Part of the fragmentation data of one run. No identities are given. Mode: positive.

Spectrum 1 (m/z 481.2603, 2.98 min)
m_z = { 141.067,161.094,177.018,223.024,224.943,227.960,249.061,260.993,274.854,284.943,289.185,313.218,333.231,481.261 };
intensity = { 6,6,5,6,6,6,13,5,5,6,5,5,5,100 };

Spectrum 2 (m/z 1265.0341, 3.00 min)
m_z = { 643.932,644.005,644.985,645.033,646.003,649.054,671.261,958.627 };
intensity = { 11,100,7,16,9,5,7,6 };

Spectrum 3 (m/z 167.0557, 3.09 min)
m_z = { 107.061,115.004,118.049,118.995,121.076,122.054,132.964,133.012,138.056,149.051,151.025,167.057 };
intensity = { 34,73,27,27,27,27,29,98,27,43,100,72 };

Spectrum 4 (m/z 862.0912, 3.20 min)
m_z = { 159.067,181.047,182.044,239.093,241.067,242.067,243.066,550.462,622.043,644.004,694.982,723.978,738.838 };
intensity = { 3,21,3,4,100,9,5,4,3,19,3,3,3 };

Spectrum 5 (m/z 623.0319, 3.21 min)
m_z = { 289.942,331.953,351.960,393.970,413.977,415.973,455.986,457.982,475.992,477.988,540.006,541.009,558.016,623.031 };
intensity = { 8,14,8,21,18,12,21,7,21,40,100,12,33,96 };

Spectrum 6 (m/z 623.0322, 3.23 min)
m_z = { 289.942,331.953,351.961,393.969,413.976,415.972,455.986,457.985,475.995,477.988,540.006,541.007,558.017,623.033 };
intensity = { 7,11,10,20,16,14,19,7,23,36,100,12,31,93 };

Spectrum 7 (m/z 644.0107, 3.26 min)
m_z = { 159.069,164.108,305.975,309.959,378.226,449.267,473.930,518.004,540.994,601.957,602.021,603.020,637.980,644.013 };
intensity = { 9,8,8,8,7,9,7,13,8,8,100,10,13,37 };

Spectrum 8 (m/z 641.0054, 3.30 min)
m_z = { 187.991,211.033,269.945,330.945,395.973,455.999,540.013,582.012,602.023,603.030,604.023,635.402,637.692,637.975 };
intensity = { 5,5,6,5,5,8,9,8,100,11,6,5,7,5 };

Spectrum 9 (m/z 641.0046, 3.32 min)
m_z = { 242.032,353.952,455.995,517.998,538.013,540.008,543.010,582.006,602.021,603.019,623.045,634.365,637.961,641.006 };
intensity = { 6,5,7,8,6,10,6,7,100,16,6,7,7,13 };

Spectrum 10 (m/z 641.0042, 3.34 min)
m_z = { 120.976,159.068,252.148,254.920,290.005,394.997,455.978,489.173,517.981,540.001,582.024,602.021,603.021,637.965 };
intensity = { 5,9,5,5,6,5,5,5,6,14,9,100,21,5 };

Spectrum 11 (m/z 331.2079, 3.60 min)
m_z = { 197.963,199.046,200.873,215.128,233.136,246.902,247.081,248.930,263.060,329.197,331.209 };
intensity = { 5,6,7,5,5,5,5,5,11,7,100 };

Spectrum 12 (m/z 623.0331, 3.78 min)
m_z = { 289.942,331.951,351.958,393.970,413.976,415.970,455.985,457.981,475.993,477.987,540.005,541.006,558.015,623.031 };
intensity = { 7,13,10,24,15,14,22,9,25,39,100,12,33,87 };

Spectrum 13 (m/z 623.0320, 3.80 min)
m_z = { 289.945,331.956,351.961,393.972,413.977,415.976,455.993,457.983,475.997,477.992,540.009,541.011,558.021,623.036 };
intensity = { 9,12,9,22,15,14,19,7,24,39,100,13,35,92 };

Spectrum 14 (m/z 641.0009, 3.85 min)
m_z = { 171.130,249.063,408.899,493.812,518.002,533.004,538.007,563.024,582.027,601.948,602.025,603.030,639.365,640.998 };
intensity = { 6,7,6,7,6,7,9,7,12,11,100,11,8,14 };

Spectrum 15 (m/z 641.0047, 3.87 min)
m_z = { 175.027,264.948,273.111,326.916,353.963,360.980,455.993,518.884,539.989,595.957,602.019,603.018,641.001 };
intensity = { 6,9,6,6,6,6,5,6,8,6,100,19,6 };

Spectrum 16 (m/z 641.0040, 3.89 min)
m_z = { 269.065,360.699,455.986,459.811,477.985,520.010,540.000,569.841,582.023,602.027,603.023,619.981,637.972,641.005 };
intensity = { 7,8,12,7,16,7,18,7,15,100,34,8,9,11 };

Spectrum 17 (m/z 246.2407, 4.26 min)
m_z = { 97.990,124.082,169.021,223.026,226.040,228.228,229.239,230.131,237.087,246.241 };
intensity = { 6,11,6,5,6,22,6,5,7,100 };

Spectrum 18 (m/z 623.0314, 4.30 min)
m_z = { 289.943,291.939,331.953,351.957,393.968,413.975,415.968,455.986,475.991,477.987,540.004,541.010,558.017,623.030 };
intensity = { 7,6,13,9,23,15,12,19,24,38,100,12,32,95 };

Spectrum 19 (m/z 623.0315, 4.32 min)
m_z = { 289.943,331.953,351.958,393.971,413.977,415.972,455.988,457.982,475.993,477.990,540.006,541.009,558.018,623.033 };
intensity = { 8,13,11,27,15,15,21,6,24,40,100,12,32,95 };

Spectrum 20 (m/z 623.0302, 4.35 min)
m_z = { 289.942,331.952,351.959,393.969,413.976,415.971,455.987,457.982,475.993,477.988,540.006,541.008,558.018,623.033 };
intensity = { 6,13,8,26,17,15,23,6,22,38,100,11,32,86 };

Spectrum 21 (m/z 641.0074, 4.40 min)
m_z = { 247.048,283.124,379.983,530.773,582.023,602.026,603.017,622.028,641.008 };
intensity = { 9,9,8,9,15,100,19,11,12 };

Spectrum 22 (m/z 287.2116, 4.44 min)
m_z = { 203.143,204.138,219.173,220.176 };
intensity = { 27,4,100,23 };

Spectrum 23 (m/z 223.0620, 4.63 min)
m_z = { 151.024,169.038,191.001,192.004,193.001,196.975,207.032,208.034,209.012,210.011,211.003,215.989,217.159,219.093 };
intensity = { 7,28,41,12,9,8,100,22,80,35,14,9,7,14 };

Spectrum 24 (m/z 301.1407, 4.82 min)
m_z = { 150.974,171.119,183.063,201.077,218.972,219.015,219.086,225.917,237.101,238.070,238.108,260.122,271.082,278.127 };
intensity = { 7,7,19,9,7,7,29,7,100,7,16,7,7,7 };

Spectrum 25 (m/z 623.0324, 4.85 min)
m_z = { 289.942,331.953,351.960,393.971,413.976,415.971,455.987,457.980,475.993,477.989,540.006,541.011,558.016,623.032 };
intensity = { 7,18,10,23,16,14,22,6,25,42,100,12,36,92 };

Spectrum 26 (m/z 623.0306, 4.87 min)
m_z = { 331.956,351.961,353.957,393.970,413.979,415.972,455.989,457.986,475.997,477.991,540.008,541.010,558.020,623.034 };
intensity = { 13,8,7,24,18,15,23,7,27,39,100,12,33,88 };

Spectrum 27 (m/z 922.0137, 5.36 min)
m_z = { 190.953,213.974,270.915,311.125,323.121,341.129,343.120,359.134,364.143,493.300,509.314,510.323,790.004,922.009 };
intensity = { 9,2,2,1,3,10,3,5,3,2,3,2,2,100 };

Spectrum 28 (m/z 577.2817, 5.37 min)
m_z = { 142.939,239.056,311.123,312.129,313.120,329.142 };
intensity = { 27,3,100,18,9,4 };

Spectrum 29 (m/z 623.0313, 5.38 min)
m_z = { 289.944,331.954,351.960,393.970,413.977,415.971,455.986,457.984,475.993,477.989,540.005,541.007,558.015,623.032 };
intensity = { 7,12,9,23,14,14,21,7,23,41,100,13,35,98 };

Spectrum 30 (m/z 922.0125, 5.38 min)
m_z = { 190.954,208.965,213.969,270.910,310.862,311.088,311.125,323.118,341.128,342.133,359.140,509.313,789.989,922.013 };
intensity = { 10,2,3,2,2,2,2,3,17,3,11,4,4,100 };

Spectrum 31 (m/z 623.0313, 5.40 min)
m_z = { 289.942,331.954,351.958,393.970,413.976,415.971,455.987,457.981,475.992,477.989,540.006,541.008,558.016,623.032 };
intensity = { 7,13,9,24,16,16,21,6,25,39,100,12,36,95 };

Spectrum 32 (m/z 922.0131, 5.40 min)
m_z = { 190.951,208.959,213.964,311.126,323.131,341.132,342.133,359.108,359.138,360.139,364.151,439.095,491.324,922.017 };
intensity = { 11,4,4,7,3,20,5,4,4,2,2,3,3,100 };

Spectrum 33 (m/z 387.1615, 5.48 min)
m_z = { 136.926,154.932,172.942,190.953,192.949,208.963,213.965,261.174,264.920,279.181,323.122,341.130,344.887,359.139 };
intensity = { 17,47,36,100,7,13,13,8,9,8,11,41,13,20 };

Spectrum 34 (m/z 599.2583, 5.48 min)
m_z = { 142.918,142.937,144.936,197.992,208.134,234.890,311.125,312.131,313.120,323.109,341.134,403.096,437.180,472.861 };
intensity = { 4,30,6,5,5,4,100,12,12,5,5,4,6,5 };

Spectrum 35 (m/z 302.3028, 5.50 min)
m_z = { 102.098,106.088,136.924,149.097,157.012,190.953,223.882,238.859,240.276,284.297,285.293,286.291,297.865,302.304 };
intensity = { 3,9,2,3,2,6,2,2,4,10,5,3,2,100 };

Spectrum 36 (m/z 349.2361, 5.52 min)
m_z = { 105.071,134.096,147.116,171.117,173.127,175.145,185.135,187.148,203.142,213.160,215.180,216.180,219.173,220.179 };
intensity = { 5,3,7,3,4,4,8,5,22,3,13,4,100,11 };

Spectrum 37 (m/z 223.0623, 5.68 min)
m_z = { 121.089,138.100,169.013,169.030,180.981,190.998,196.977,207.029,209.013,210.009,214.988 };
intensity = { 25,27,28,38,23,100,26,100,72,22,30 };

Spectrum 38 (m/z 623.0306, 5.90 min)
m_z = { 289.941,331.953,351.958,393.968,413.974,415.970,455.986,457.980,475.992,477.987,540.003,541.007,558.013,623.029 };
intensity = { 8,12,10,25,14,14,16,7,26,38,100,14,33,81 };

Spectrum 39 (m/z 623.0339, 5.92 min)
m_z = { 289.942,331.951,351.959,393.969,413.976,415.970,455.985,457.981,475.993,477.988,540.005,541.006,558.016,623.031 };
intensity = { 7,14,10,29,15,16,22,7,28,46,100,15,33,100 };

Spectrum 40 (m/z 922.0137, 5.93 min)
m_z = { 134.009,202.912,210.186,358.001,752.440,790.016,825.073,922.005 };
intensity = { 3,3,4,3,3,4,4,100 };

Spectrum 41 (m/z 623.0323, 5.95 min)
m_z = { 289.942,291.938,331.952,351.959,393.970,413.975,415.971,455.987,475.994,477.987,540.006,541.009,558.015,623.034 };
intensity = { 6,6,13,10,22,15,18,21,18,45,100,12,33,91 };

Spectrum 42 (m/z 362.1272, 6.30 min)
m_z = { 105.035,163.073,164.078,177.028,192.833,241.061,243.099,247.929,303.135,326.177,359.251 };
intensity = { 49,100,25,7,7,9,48,7,9,7,7 };

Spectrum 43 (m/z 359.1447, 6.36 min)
m_z = { 105.034,125.063,135.118,149.024,150.026,155.065,163.073,223.147,303.080,304.086,305.081,359.142 };
intensity = { 1,1,1,10,1,1,1,1,22,4,1,100 };

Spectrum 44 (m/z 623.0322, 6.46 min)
m_z = { 289.941,331.954,351.959,393.969,413.976,415.973,455.986,457.979,475.992,477.990,540.005,541.008,558.017,623.032 };
intensity = { 7,12,8,23,15,14,16,6,22,42,100,13,35,100 };

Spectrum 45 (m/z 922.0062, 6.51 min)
m_z = { 209.189,253.096,297.241,301.137,302.146,324.751,492.177,643.856,644.016,922.014 };
intensity = { 4,4,5,64,7,4,4,4,7,100 };

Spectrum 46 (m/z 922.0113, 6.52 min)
m_z = { 226.882,231.052,291.229,297.237,301.137,324.160,337.164,453.946,453.985,462.774,577.777,677.974,706.975,922.008 };
intensity = { 4,4,5,4,56,5,7,6,4,5,4,6,4,100 };

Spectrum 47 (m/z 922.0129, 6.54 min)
m_z = { 119.088,251.103,301.137,302.142,339.282,597.374,653.943,849.560,899.974,922.005 };
intensity = { 7,6,53,8,5,5,6,6,5,100 };

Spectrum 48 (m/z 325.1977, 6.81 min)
m_z = { 153.090,161.986,165.094,178.101,207.083,265.101,269.139,325.202 };
intensity = { 5,6,6,5,5,7,12,100 };

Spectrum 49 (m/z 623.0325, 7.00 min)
m_z = { 289.942,331.952,351.963,353.955,393.971,413.977,415.976,455.990,475.996,477.990,540.006,541.011,558.018,623.034 };
intensity = { 7,11,10,7,25,18,14,22,25,38,100,13,35,87 };

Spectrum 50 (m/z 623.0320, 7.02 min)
m_z = { 289.943,331.953,351.961,393.971,413.981,415.975,455.987,457.983,475.994,477.990,540.008,541.012,558.019,623.037 };
intensity = { 10,15,12,27,15,16,25,9,24,44,100,13,33,90 };

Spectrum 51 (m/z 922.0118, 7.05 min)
m_z = { 249.905,301.138,326.223,335.042,441.104,449.031,464.317,493.051,657.605,789.971,877.085,922.013 };
intensity = { 4,16,4,4,4,5,4,5,4,5,5,100 };

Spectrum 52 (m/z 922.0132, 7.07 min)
m_z = { 195.095,220.073,256.949,375.153,588.835,693.968,922.013 };
intensity = { 5,8,6,5,5,5,100 };

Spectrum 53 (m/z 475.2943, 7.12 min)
m_z = { 148.119,175.014,250.993,251.045,252.047,269.062,307.110,308.118,330.219,363.170,364.174,365.172 };
intensity = { 4,3,3,100,17,4,98,19,3,71,12,3 };

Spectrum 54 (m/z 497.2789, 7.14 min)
m_z = { 158.047,164.916,164.985,221.091,239.019,315.192,355.274,441.208,481.813,497.276 };
intensity = { 5,5,5,7,8,5,6,22,6,100 };

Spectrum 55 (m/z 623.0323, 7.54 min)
m_z = { 289.943,331.954,351.961,393.970,413.975,415.971,455.986,457.983,475.991,477.988,540.005,541.008,558.015,623.029 };
intensity = { 11,13,10,29,21,16,24,10,30,49,100,15,43,100 };

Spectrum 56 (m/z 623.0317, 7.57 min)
m_z = { 289.942,331.954,351.960,393.971,413.976,415.969,455.989,457.981,475.998,477.990,540.008,541.012,558.018,623.040 };
intensity = { 10,16,11,26,19,18,21,8,28,43,100,15,40,75 };

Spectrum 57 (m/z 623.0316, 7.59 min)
m_z = { 289.942,331.954,351.960,393.969,413.976,415.973,455.987,457.983,475.994,477.988,540.006,541.011,558.016,623.032 };
intensity = { 7,11,9,26,15,19,23,8,23,41,100,14,40,84 };

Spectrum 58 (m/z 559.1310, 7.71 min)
m_z = { 105.068,223.062,224.066,225.045,226.045,227.053,286.002,287.009,288.012,300.062,301.069,357.063,358.062,559.132 };
intensity = { 4,4,12,13,6,4,5,4,5,4,9,4,4,100 };

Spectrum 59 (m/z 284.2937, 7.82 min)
m_z = { 96.083,102.093,111.081,111.115,127.103,133.108,141.070,148.962,161.103,172.168,205.190,240.271,266.277,284.294 };
intensity = { 9,11,7,7,6,6,6,7,7,8,7,6,7,100 };

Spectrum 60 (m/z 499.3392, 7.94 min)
m_z = { 171.984,177.132,313.143,341.205,342.216,369.204,370.204,397.273,425.266,426.271,427.265,443.276,444.278,445.285 };
intensity = { 6,5,27,38,15,41,22,26,99,10,8,100,29,10 };

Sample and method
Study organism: Coral
Mass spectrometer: Q Exactive
Data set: Coral Organelles
Keywords: Coral, non-targted metabolomics
Accession: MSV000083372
